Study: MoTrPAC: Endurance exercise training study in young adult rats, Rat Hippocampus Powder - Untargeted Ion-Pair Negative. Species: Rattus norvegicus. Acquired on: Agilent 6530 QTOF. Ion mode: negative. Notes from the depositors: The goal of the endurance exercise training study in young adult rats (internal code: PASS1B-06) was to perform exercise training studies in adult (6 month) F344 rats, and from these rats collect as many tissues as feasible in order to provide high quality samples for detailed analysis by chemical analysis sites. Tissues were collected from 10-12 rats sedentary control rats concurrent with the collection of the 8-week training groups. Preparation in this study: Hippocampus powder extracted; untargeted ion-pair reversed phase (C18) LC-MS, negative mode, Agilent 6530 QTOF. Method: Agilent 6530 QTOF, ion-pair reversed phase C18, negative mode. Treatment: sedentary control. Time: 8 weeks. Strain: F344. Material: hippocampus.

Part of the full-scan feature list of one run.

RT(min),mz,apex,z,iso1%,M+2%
14.93,1071.465,2.5e3,1,63,-
14.93,1119.038,2.2e3,-,-,-
14.93,1034.065,2.2e3,1,47,-
14.93,557.253,1.8e3,-,-,-
14.93,977.419,1.7e3,-,-,-
14.93,1156.435,1.7e3,-,-,-
14.93,637.207,1.6e3,-,-,-
14.93,1176.500,1.6e3,1,74,-
14.93,634.233,1.4e3,-,-,-
14.93,773.204,1.1e3,-,-,-
14.93,1125.934,1.0e3,-,-,-
14.94,1049.483,3.7e3,1,58,-
14.94,714.246,3.4e3,-,-,-
14.94,983.921,3.3e3,-,-,-
14.94,1025.488,3.0e3,-,-,-
14.94,688.234,2.7e3,1,43,-
14.94,711.272,2.3e3,-,-,-
14.94,708.297,2.1e3,-,-,-
14.94,884.187,2.0e3,-,-,-
14.94,799.215,2.0e3,-,-,-
14.94,1047.468,1.9e3,1,70,-
14.94,969.157,1.7e3,-,-,-
14.94,1054.127,1.1e3,-,-,-
14.94,1139.099,1.1e3,-,-,-
14.96,1052.259,4.3e3,-,-,-
14.96,496.276,4.1e3,-,-,-
14.96,670.184,3.6e3,-,-,-
14.96,1152.501,2.6e3,1,66,27
14.96,840.126,2.1e3,-,-,-
14.96,502.250,2.1e3,-,-,-
14.96,303.211,1.7e3,-,-,-
14.96,653.243,1.7e3,-,-,-
14.96,1129.508,1.0e3,-,-,-
14.96,1132.439,1.0e3,-,-,-
14.96,692.259,9.4e2,-,-,-
14.98,780.213,1.2e3,-,-,-
14.99,608.279,9.8e2,-,-,-
15.01,945.231,3.0e3,1,46,-
15.01,942.106,2.1e3,-,-,-
15.01,494.333,2.0e3,-,-,-
15.01,580.117,1.5e3,-,-,-
15.01,583.287,1.4e3,-,-,-
15.01,475.329,1.1e3,-,-,-
15.01,542.302,9.7e2,-,-,-
15.03,59.015,3.1e3,-,-,-
15.03,570.287,2.8e3,-,-,-
15.03,570.329,2.3e3,-,-,-
15.03,362.238,2.1e3,-,-,-
15.03,882.535,2.0e3,1,44,-
15.03,656.831,2.0e3,-,-,-
15.03,787.612,1.3e3,1,58,-
15.03,1053.621,1.1e3,-,-,-
15.03,390.313,1.1e3,-,-,-
15.03,491.320,1.1e3,-,-,-
15.03,543.308,1.1e3,-,-,-
15.03,727.374,1.0e3,-,-,-
15.03,396.147,1.0e3,-,-,-
15.03,629.245,9.7e2,-,-,-
15.04,578.346,4.2e3,1,37,-
15.04,591.291,3.9e3,1,35,-
15.04,764.225,3.5e3,1,31,-
15.04,934.179,2.5e3,1,39,-
15.04,730.621,2.3e3,1,75,-
15.04,1019.156,1.8e3,-,-,-
15.04,327.195,1.8e3,-,-,-
15.04,401.899,1.5e3,-,-,-
15.04,676.270,1.3e3,-,-,-
15.04,1188.978,9.3e2,-,-,-
15.06,682.284,4.3e3,1,32,-
15.06,496.313,3.5e3,1,45,20
15.06,594.133,3.1e3,-,-,-
15.06,337.206,2.9e3,1,27,-
15.06,996.740,2.3e3,-,-,-
15.06,130.945,2.1e3,-,-,-
15.06,849.201,2.0e3,1,40,-
15.06,679.303,2.0e3,-,-,-
15.06,421.203,1.8e3,-,-,-
15.06,493.341,1.7e3,-,-,-
15.06,297.153,1.4e3,-,-,-
15.06,540.336,1.3e3,-,-,-
15.06,1104.133,1.2e3,-,-,-
15.06,485.278,1.1e3,-,-,-
15.06,503.207,1.1e3,-,-,-
15.06,565.279,9.6e2,-,-,-
15.06,316.920,9.5e2,-,-,-
15.06,472.005,8.9e2,-,-,-
15.08,494.297,3.2e3,-,-,-
15.08,822.611,2.1e3,1,39,-
15.08,667.625,1.9e3,-,-,-
15.08,849.065,1.9e3,-,-,-
15.08,764.089,1.5e3,-,-,-
15.08,1019.021,1.2e3,-,-,-
15.08,1104.000,1.2e3,-,-,-
15.08,982.019,1.0e3,-,-,-
15.08,576.377,9.8e2,-,-,-
15.13,544.259,3.8e3,-,-,-
15.13,1152.075,3.0e3,1,44,-
15.13,607.215,2.8e3,-,-,-
15.13,741.751,2.1e3,-,-,-
15.13,809.219,1.6e3,-,-,-
15.13,820.452,1.3e3,-,-,-
15.13,578.300,1.2e3,-,-,-
15.13,143.979,1.1e3,-,-,-
15.13,1039.958,1.1e3,-,-,-
15.13,537.215,1.0e3,-,-,-
15.13,647.269,1.0e3,-,-,-
15.14,1067.105,4.0e3,1,34,-
15.14,809.539,3.8e3,-,-,-
15.14,1137.543,2.7e3,1,59,31
15.14,834.469,2.6e3,1,70,-
15.14,573.377,2.5e3,-,-,-
15.14,956.045,2.1e3,1,64,-
15.14,589.344,1.9e3,-,-,-
15.14,919.440,1.9e3,-,-,-
15.14,679.057,1.8e3,-,-,-
15.14,721.275,1.8e3,-,-,-
15.14,667.574,1.5e3,-,-,-
15.14,388.223,1.3e3,-,-,-
15.14,460.271,1.3e3,-,-,-
15.14,814.200,1.2e3,-,-,-
15.14,568.270,1.2e3,-,-,-
15.14,806.438,9.4e2,-,-,-
15.14,1049.598,9.3e2,1,57,-
15.14,316.897,9.0e2,-,-,-
15.14,367.203,8.9e2,-,-,-
15.16,572.259,4.2e3,-,-,-
15.16,59.010,4.1e3,-,-,-
15.16,591.247,3.1e3,-,-,-
15.16,381.203,2.8e3,-,-,-
15.16,996.663,2.4e3,-,-,-
15.16,594.086,2.3e3,-,-,-
15.16,849.135,1.9e3,-,-,-
15.16,470.226,1.8e3,-,-,-
15.16,1166.607,1.7e3,-,-,-
15.16,1081.636,1.6e3,-,-,-
15.16,1019.079,1.5e3,-,-,-
15.16,629.196,1.5e3,-,-,-
15.16,571.809,1.3e3,-,-,-
15.16,849.001,1.3e3,-,-,-
15.16,1089.511,1.3e3,-,-,-
15.16,1005.545,1.2e3,-,-,-
15.16,486.840,1.2e3,-,-,-
15.16,566.307,1.1e3,-,-,-
15.16,933.972,1.0e3,-,-,-
15.21,425.259,2.3e3,-,-,-
15.21,886.211,2.3e3,-,-,-
15.21,911.764,2.1e3,-,-,-
15.21,470.266,2.0e3,-,-,-
15.21,741.809,1.8e3,-,-,-
15.21,589.388,1.5e3,-,-,-
15.21,566.348,1.2e3,1,46,-
15.21,475.329,1.2e3,-,-,-
15.23,563.272,3.8e3,1,33,-
15.23,526.298,3.7e3,1,39,-
15.23,716.255,2.8e3,-,-,-
15.23,801.234,2.5e3,-,-,-
15.23,648.250,1.8e3,-,-,-
15.23,513.313,1.7e3,-,-,-
15.23,568.327,1.7e3,-,-,-
15.23,733.225,1.7e3,-,-,-
15.23,607.335,1.4e3,-,-,-
15.23,971.186,1.4e3,-,-,-
15.23,988.160,1.4e3,-,-,-
15.23,1056.166,1.4e3,-,-,-
15.23,818.205,1.3e3,-,-,-
15.23,628.360,1.3e3,-,-,-
15.23,486.879,1.1e3,-,-,-
15.23,946.351,1.0e3,-,-,-
15.23,493.339,1.0e3,-,-,-
15.23,497.314,1.0e3,-,-,-
15.23,491.321,9.1e2,-,-,-
15.24,1093.201,4.2e3,-,-,-
15.24,1104.682,4.2e3,1,65,-
15.24,1008.224,4.1e3,1,41,-
15.24,687.384,2.8e3,1,61,-
15.24,458.349,2.6e3,1,27,-
15.24,527.336,2.4e3,-,-,-
15.24,543.325,2.4e3,-,-,-
15.24,1178.177,2.4e3,-,-,-
15.24,673.370,2.1e3,-,-,-
15.24,1189.662,2.0e3,1,76,-
15.24,750.315,1.9e3,-,-,-
15.24,999.640,1.9e3,1,38,-
15.24,461.321,1.8e3,-,-,-
15.24,549.319,1.7e3,-,-,-
15.24,667.625,1.7e3,-,-,-
15.24,631.333,1.6e3,-,-,-
15.24,822.610,1.5e3,1,62,-
15.24,460.283,1.4e3,-,-,-
15.24,760.429,1.2e3,-,-,-
15.24,398.327,1.1e3,-,-,-
15.24,506.328,1.1e3,-,-,-
15.24,1141.142,9.3e2,-,-,-
15.24,474.980,9.1e2,-,-,-
15.24,835.294,9.1e2,-,-,-
15.26,684.408,2.2e3,1,58,-
15.26,481.328,2.1e3,-,-,-
15.26,544.282,2.0e3,-,-,-
15.26,622.233,1.8e3,-,-,-
15.26,670.392,1.7e3,1,39,-
15.26,698.275,1.2e3,-,-,-
15.26,723.384,1.1e3,-,-,-
15.26,707.210,1.1e3,-,-,-
15.26,161.094,9.2e2,-,-,-
15.26,652.382,9.1e2,-,-,-
15.28,537.256,4.1e3,-,-,-
15.28,633.351,3.2e3,-,-,-
15.28,1076.697,2.7e3,1,33,-
15.28,534.282,2.6e3,-,-,-
15.28,528.474,1.9e3,1,39,-
15.28,1126.613,1.7e3,-,-,-
15.28,1041.634,1.6e3,1,86,31
15.28,1026.317,1.6e3,1,54,-
15.28,820.516,1.5e3,-,-,-
15.28,571.335,1.2e3,-,-,-
15.28,526.458,1.2e3,-,-,-
15.28,956.663,1.1e3,-,-,-
15.28,601.362,1.0e3,-,-,-
15.28,1157.698,1.0e3,-,-,-
15.28,792.191,9.8e2,-,-,-
15.29,718.353,3.7e3,1,36,-
15.29,724.303,3.6e3,-,-,-
15.29,950.386,2.9e3,1,45,-
15.29,1019.651,2.6e3,1,61,-
15.29,630.376,2.2e3,1,53,-
15.29,1023.644,2.1e3,1,48,-
15.29,1032.590,1.7e3,1,81,-
15.29,605.478,1.2e3,-,-,-
15.29,899.237,1.1e3,-,-,-
15.29,618.303,1.0e3,-,-,-
15.31,1134.656,3.3e3,1,58,33
15.31,227.202,2.4e3,-,-,-
15.31,970.136,2.3e3,-,-,-
15.31,1131.679,2.3e3,1,66,-
15.31,803.330,1.9e3,1,44,-
15.31,807.508,1.4e3,-,-,-
15.31,312.178,1.3e3,-,-,-
15.31,568.349,1.2e3,-,-,-
15.31,141.017,1.1e3,-,-,-
15.31,891.281,1.0e3,-,-,-
15.31,953.683,9.6e2,-,-,-
15.33,806.304,2.2e3,1,36,-
15.33,809.281,1.9e3,-,-,-
15.33,351.220,1.6e3,-,-,-
15.33,894.256,1.4e3,-,-,-
15.33,979.695,1.1e3,1,47,-
15.33,556.979,9.2e2,-,-,-
15.34,484.365,3.9e3,1,25,-
15.34,1045.665,3.8e3,1,54,28
15.34,569.342,2.2e3,-,-,-
15.34,487.339,2.0e3,-,-,-
15.34,1052.335,1.8e3,1,80,-
15.34,806.500,1.5e3,-,-,-
15.34,725.307,1.3e3,-,-,-
15.36,1152.162,3.8e3,1,34,-
15.36,506.291,3.2e3,-,-,-
15.36,1067.650,2.0e3,1,86,36
15.36,1152.626,2.0e3,1,49,-
15.36,461.292,1.9e3,-,-,-
15.36,742.271,1.8e3,-,-,-
15.36,321.212,1.7e3,-,-,-
15.36,205.083,1.5e3,-,-,-
15.36,982.671,1.4e3,1,63,-
15.36,827.249,1.1e3,-,-,-
15.36,381.247,1.0e3,-,-,-
15.36,1023.486,9.3e2,-,-,-
15.36,545.283,9.0e2,-,-,-
15.36,912.225,8.9e2,-,-,-
15.38,143.992,2.9e3,-,-,-
15.38,1143.581,1.7e3,-,-,-
15.38,494.338,1.0e3,-,-,-
15.38,982.020,9.6e2,-,-,-
15.38,966.639,9.1e2,-,-,-
15.39,572.317,3.9e3,1,46,-
15.39,648.249,3.3e3,-,-,-
15.39,1058.604,2.1e3,1,52,-
15.39,747.342,2.0e3,-,-,-
15.39,733.227,2.0e3,1,38,-
15.39,818.204,1.5e3,-,-,-
15.39,421.238,1.4e3,-,-,-
15.39,561.302,1.3e3,1,43,-
15.39,903.181,1.3e3,-,-,-
15.39,112.986,1.3e3,-,-,-
15.39,645.279,1.0e3,-,-,-
15.39,1073.137,9.9e2,-,-,-
15.39,1093.665,9.7e2,-,-,-
15.41,1075.693,3.7e3,-,-,-
15.41,506.324,2.1e3,-,-,-
15.41,1084.617,2.0e3,1,51,-
15.41,750.318,1.9e3,1,46,-
15.41,435.251,1.4e3,-,-,-
15.41,744.370,1.4e3,-,-,-
15.41,1160.673,1.2e3,1,57,-
15.41,1071.682,1.2e3,1,73,-
15.41,610.314,1.1e3,-,-,-
15.41,498.247,1.0e3,-,-,-
15.43,999.642,3.9e3,1,52,25
15.43,613.289,2.2e3,1,39,-
15.43,1101.710,2.1e3,1,65,26
15.43,774.565,1.9e3,-,-,-
15.43,395.248,1.9e3,-,-,-
15.43,835.295,1.9e3,-,-,-
15.43,1094.204,1.8e3,1,40,-
15.43,748.553,1.7e3,-,-,-
15.43,729.384,1.5e3,1,60,-
15.43,832.320,1.3e3,-,-,-
15.43,608.355,1.2e3,-,-,-
15.43,1178.644,9.2e2,-,-,-
15.44,1189.662,4.1e3,1,72,34
15.44,568.317,1.1e3,-,-,-
15.44,1169.591,1.0e3,1,63,-
15.46,491.239,3.3e3,1,28,-
15.46,511.305,2.3e3,1,51,-
15.46,630.377,2.2e3,-,-,-
15.46,335.220,1.2e3,-,-,-
15.46,846.529,1.0e3,-,-,-
15.48,1093.202,4.2e3,-,-,-
15.48,494.213,2.7e3,1,27,-
15.48,655.473,2.7e3,1,42,-
15.48,497.189,2.5e3,-,-,-
15.48,933.557,2.1e3,1,57,-
15.48,576.217,1.4e3,-,-,-
15.48,821.436,1.2e3,1,70,-
15.48,762.433,1.2e3,-,-,-
15.48,634.358,1.1e3,-,-,-
15.48,457.399,9.3e2,-,-,-
15.48,930.579,9.3e2,1,72,-
15.49,984.149,2.7e3,-,-,-
15.49,681.323,2.3e3,-,-,-
15.49,854.252,2.3e3,-,-,-
15.49,439.274,1.9e3,-,-,-
15.49,939.234,1.2e3,-,-,-
15.49,603.438,1.1e3,-,-,-
15.49,509.144,1.0e3,-,-,-
15.51,769.275,3.0e3,-,-,-
15.51,253.217,2.3e3,-,-,-
15.51,494.330,1.4e3,1,51,-
15.51,338.195,1.3e3,-,-,-
15.51,1024.205,1.2e3,-,-,-
15.51,681.371,1.0e3,-,-,-
15.51,725.320,9.4e2,-,-,-
15.53,537.320,1.7e3,-,-,-
15.53,743.447,1.5e3,-,-,-
15.53,608.320,1.3e3,-,-,-
15.53,946.150,1.1e3,-,-,-
15.53,1109.182,9.9e2,-,-,-
15.54,521.260,3.3e3,-,-,-
15.54,606.238,2.6e3,-,-,-
15.54,691.217,2.2e3,1,22,-
15.54,776.194,1.8e3,-,-,-
15.54,738.433,1.5e3,-,-,-
15.54,861.170,1.5e3,-,-,-
15.54,483.303,1.4e3,-,-,-
15.54,880.568,1.2e3,-,-,-
15.54,527.327,1.1e3,-,-,-
15.56,485.144,3.9e3,-,-,-
15.56,796.435,3.6e3,1,65,-
15.56,558.260,3.4e3,-,-,-
15.56,909.557,2.9e3,1,51,-
15.56,883.542,2.0e3,1,47,-
15.56,762.505,1.4e3,-,-,-
15.56,643.143,1.3e3,-,-,-
15.56,906.584,1.2e3,-,-,-
15.56,925.540,1.1e3,-,-,-
15.56,461.269,9.9e2,-,-,-
15.56,615.379,9.5e2,-,-,-
15.56,643.237,9.5e2,-,-,-
15.56,794.463,9.1e2,-,-,-
15.58,549.242,4.2e3,1,32,-
15.58,470.258,3.8e3,1,31,-
15.58,555.191,3.4e3,1,32,-
15.58,799.412,3.3e3,1,73,-
15.58,558.167,3.2e3,-,-,-
15.58,1040.655,2.7e3,1,66,-
15.58,1037.678,2.6e3,1,72,-
15.58,640.168,1.6e3,-,-,-
15.58,886.192,1.6e3,-,-,-
15.58,637.193,1.6e3,-,-,-
15.58,884.390,1.3e3,-,-,-
15.58,538.349,1.2e3,-,-,-
15.58,782.568,1.1e3,-,-,-
15.58,542.328,1.0e3,-,-,-
15.58,625.337,1.0e3,-,-,-
15.59,609.278,3.0e3,-,-,-
15.59,716.234,1.9e3,-,-,-
15.59,634.221,1.9e3,1,58,-
15.59,520.313,1.8e3,-,-,-
15.59,881.412,1.7e3,-,-,-
15.59,495.300,1.2e3,-,-,-
15.59,971.170,1.0e3,-,-,-
15.59,659.403,9.8e2,-,-,-
15.59,718.416,9.6e2,-,-,-
15.59,1049.839,9.3e2,-,-,-
15.61,390.266,3.0e3,1,38,-
15.61,511.304,3.0e3,-,-,-
15.61,971.865,1.8e3,1,52,46
15.61,541.328,1.6e3,-,-,-
15.61,1050.844,9.9e2,1,57,-
15.61,799.235,9.0e2,-,-,-
15.63,873.502,2.2e3,1,57,-
